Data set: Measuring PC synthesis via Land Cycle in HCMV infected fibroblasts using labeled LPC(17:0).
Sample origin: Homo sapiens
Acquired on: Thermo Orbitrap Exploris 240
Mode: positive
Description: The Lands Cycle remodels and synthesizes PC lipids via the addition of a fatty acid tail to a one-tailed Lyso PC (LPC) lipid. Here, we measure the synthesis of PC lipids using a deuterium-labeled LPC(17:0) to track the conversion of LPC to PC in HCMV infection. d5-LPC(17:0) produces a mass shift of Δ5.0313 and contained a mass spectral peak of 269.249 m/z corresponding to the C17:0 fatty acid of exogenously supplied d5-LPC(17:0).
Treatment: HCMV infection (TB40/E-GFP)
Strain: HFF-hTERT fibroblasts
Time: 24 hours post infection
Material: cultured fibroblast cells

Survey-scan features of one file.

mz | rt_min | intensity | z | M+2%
819.512 | 6.49 | 7.3e5 | - | -
699.541 | 6.49 | 4.1e5 | 1 | -
640.587 | 6.49 | 3.7e5 | 1 | -
876.669 | 6.49 | 2.4e5 | 1 | -
756.479 | 6.49 | 2.1e5 | - | -
273.091 | 6.49 | 2.0e5 | - | -
887.499 | 6.49 | 1.7e5 | - | -
813.497 | 6.49 | 1.6e5 | 1 | -
825.583 | 6.49 | 1.4e5 | - | -
578.499 | 6.49 | 1.2e5 | - | -
959.751 | 6.49 | 1.2e5 | 1 | -
485.273 | 6.49 | 1.1e5 | - | -
722.589 | 6.49 | 7.9e4 | - | -
758.542 | 6.50 | 2.1e5 | - | -
554.514 | 6.50 | 1.7e5 | - | -
366.373 | 6.51 | 6.5e5 | 1 | -
866.574 | 6.51 | 2.1e5 | 1 | -
551.503 | 6.51 | 1.7e5 | - | -
650.512 | 6.51 | 1.3e5 | - | -
955.527 | 6.51 | 1.1e5 | - | -
849.549 | 6.51 | 9.9e4 | - | -
782.534 | 6.51 | 9.3e4 | - | -
223.064 | 6.51 | 7.8e4 | - | -
453.225 | 6.51 | 6.6e4 | - | -
1026.693 | 6.52 | 6.8e5 | 1 | 18
808.512 | 6.52 | 5.6e5 | - | -
928.590 | 6.52 | 5.2e5 | 1 | 23
1048.675 | 6.52 | 4.5e5 | 1 | -
933.546 | 6.52 | 2.6e5 | 1 | -
684.457 | 6.52 | 1.9e5 | - | -
871.532 | 6.52 | 1.6e5 | - | -
589.519 | 6.52 | 1.5e5 | - | -
483.272 | 6.52 | 1.4e5 | - | -
764.578 | 6.52 | 1.3e5 | 1 | -
651.535 | 6.52 | 1.2e5 | - | -
422.217 | 6.52 | 1.1e5 | - | -
467.493 | 6.52 | 9.4e4 | - | -
801.553 | 6.54 | 5.8e5 | 1 | -
662.476 | 6.54 | 5.1e5 | 1 | -
885.646 | 6.54 | 3.1e5 | 1 | -
240.269 | 6.54 | 3.0e5 | - | -
830.494 | 6.54 | 2.2e5 | 1 | -
750.504 | 6.54 | 2.1e5 | 1 | -
963.745 | 6.54 | 1.9e5 | 1 | -
610.577 | 6.54 | 1.8e5 | - | -
762.218 | 6.54 | 1.3e5 | - | -
568.457 | 6.54 | 1.2e5 | - | -
479.320 | 6.54 | 1.1e5 | - | -
656.582 | 6.54 | 1.1e5 | - | -
439.462 | 6.54 | 9.9e4 | - | -
492.426 | 6.54 | 8.3e4 | - | -
946.578 | 6.54 | 7.9e4 | - | -
741.551 | 6.55 | 6.9e5 | 1 | -
441.225 | 6.55 | 3.8e5 | - | -
520.363 | 6.55 | 2.9e5 | - | -
502.353 | 6.55 | 2.7e5 | 1 | -
489.225 | 6.55 | 2.1e5 | - | -
786.600 | 6.55 | 1.4e5 | 1 | -
656.638 | 6.55 | 1.3e5 | - | -
784.463 | 6.55 | 1.3e5 | - | -
788.475 | 6.55 | 1.2e5 | - | -
427.173 | 6.55 | 1.0e5 | - | -
917.512 | 6.55 | 1.0e5 | - | -
484.384 | 6.55 | 1.0e5 | - | -
789.583 | 6.55 | 9.0e4 | - | -
888.622 | 6.55 | 7.9e4 | - | -
850.596 | 6.55 | 6.8e4 | - | -
791.564 | 6.55 | 6.7e4 | - | -
794.492 | 6.56 | 4.3e5 | 1 | -
895.531 | 6.56 | 1.7e5 | 1 | -
811.482 | 6.56 | 1.6e5 | - | -
844.614 | 6.56 | 1.5e5 | - | -
952.593 | 6.56 | 1.5e5 | - | -
773.511 | 6.56 | 1.1e5 | - | -
912.568 | 6.56 | 9.5e4 | - | -
924.270 | 6.56 | 9.5e4 | - | -
742.478 | 6.56 | 8.4e4 | - | -
377.196 | 6.56 | 6.5e4 | - | -
536.504 | 6.57 | 5.8e5 | 1 | -
399.178 | 6.57 | 5.2e5 | 1 | -
463.378 | 6.57 | 5.2e5 | 1 | -
445.368 | 6.57 | 4.1e5 | 1 | -
757.537 | 6.57 | 3.9e5 | - | -
890.575 | 6.57 | 3.6e5 | 1 | -
809.515 | 6.57 | 2.7e5 | - | -
431.352 | 6.57 | 2.2e5 | - | -
480.405 | 6.57 | 1.6e5 | - | -
842.590 | 6.57 | 1.3e5 | 1 | -
873.549 | 6.57 | 1.3e5 | - | -
925.271 | 6.57 | 1.2e5 | - | -
613.519 | 6.57 | 1.0e5 | - | -
698.630 | 6.57 | 8.7e4 | - | -
761.551 | 6.57 | 8.7e4 | - | -
831.694 | 6.57 | 7.6e4 | - | -
847.546 | 6.57 | 6.6e4 | - | -
655.635 | 6.58 | 3.7e5 | - | -
1038.694 | 6.58 | 1.9e5 | 1 | -
490.462 | 6.58 | 1.7e5 | - | -
708.535 | 6.58 | 1.5e5 | - | -
800.520 | 6.58 | 1.4e5 | 1 | -
